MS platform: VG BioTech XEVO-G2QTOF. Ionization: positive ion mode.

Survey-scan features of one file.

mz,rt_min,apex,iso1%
296.067,0.86,1.2e4,11
184.074,0.86,5.0e3,11
304.153,0.86,1.2e3,-
130.050,0.86,5.1e4,8
147.077,0.86,2.1e4,7
133.061,0.86,2.0e3,-
84.045,0.86,3.6e3,10
120.066,0.86,1.2e3,-
222.028,0.86,1.8e3,-
174.896,0.86,1.6e3,-
298.070,0.86,1.0e3,-
277.139,0.86,1.0e3,-
258.111,0.86,1.6e4,-
102.055,0.87,1.4e3,-
104.070,0.88,1.7e3,-
291.130,0.88,1.1e3,-
148.061,0.88,6.6e3,-
219.027,0.88,1.0e3,-
159.076,0.89,2.0e3,-
176.103,0.89,1.1e3,-
122.071,0.91,2.9e3,-
247.054,0.91,1.0e3,-
144.048,0.92,1.2e3,-
247.058,0.92,1.4e3,-
265.112,0.92,4.1e3,19
299.125,0.92,2.7e3,-
138.055,0.92,2.1e3,14
205.082,0.93,1.1e3,-
343.118,0.93,4.5e3,-
234.020,0.93,1.1e4,9
429.075,0.93,2.8e3,-
191.103,0.93,4.7e3,-
342.132,0.93,3.8e3,-
586.175,0.93,2.6e3,-
455.115,0.93,1.9e3,-
624.130,0.93,1.1e3,15
391.120,0.94,4.0e4,17
299.129,0.94,1.2e3,-
196.064,0.94,1.7e5,9
386.162,0.94,1.2e3,-
311.127,0.95,3.8e4,16
116.071,0.95,8.9e4,8
70.065,0.96,4.3e3,9
162.077,0.96,1.4e3,-
523.181,0.96,1.1e3,-
458.186,0.96,6.0e3,24
289.092,0.96,1.9e3,-
620.240,0.97,2.1e3,-
244.093,0.97,1.6e3,-
326.116,0.97,1.3e3,-
302.134,0.97,3.1e3,-
407.115,0.97,2.3e3,17
124.039,0.97,1.2e3,-
344.083,0.97,1.1e3,-
327.121,0.97,5.3e3,-
685.240,0.97,1.9e3,-
348.071,0.97,1.4e3,-
175.107,0.97,1.3e3,15
553.119,0.97,2.8e3,25
473.162,0.97,2.0e3,17
505.177,0.97,1.7e3,-
182.030,0.97,1.5e3,-
85.029,0.97,3.2e3,6
145.050,0.98,4.9e3,9
343.123,0.98,3.0e3,-
360.102,0.98,1.2e3,23
361.132,0.98,1.0e3,-
328.126,0.98,1.0e3,-
543.132,0.98,1.9e3,-
212.059,0.98,1.5e4,-
132.047,0.98,1.2e3,-
127.039,0.98,8.3e3,-
325.113,0.98,8.0e3,-
163.060,0.98,2.9e3,-
438.054,0.98,2.5e3,-
97.029,0.98,1.8e3,-
360.095,0.98,1.3e3,-
244.090,0.98,1.2e3,-
109.028,0.98,1.1e3,-
213.061,0.99,1.1e3,-
358.099,0.99,1.0e4,-
198.042,0.99,2.5e3,13
523.187,0.99,1.4e3,33
197.049,0.99,1.9e3,-
128.052,0.99,1.1e3,-
210.061,0.99,1.1e3,-
313.141,0.99,1.1e3,-
359.101,1.00,1.8e3,-
382.082,1.00,1.3e3,-
460.202,1.00,5.7e3,-
279.047,1.00,1.8e3,-
130.086,1.00,1.3e3,-
441.098,1.00,1.4e3,-
332.133,1.00,1.1e3,-
196.046,1.00,1.0e4,-
381.079,1.00,8.5e3,-
261.037,1.00,2.4e3,-
461.204,1.00,1.2e3,-
118.086,1.01,7.1e3,-
383.077,1.01,1.0e3,-
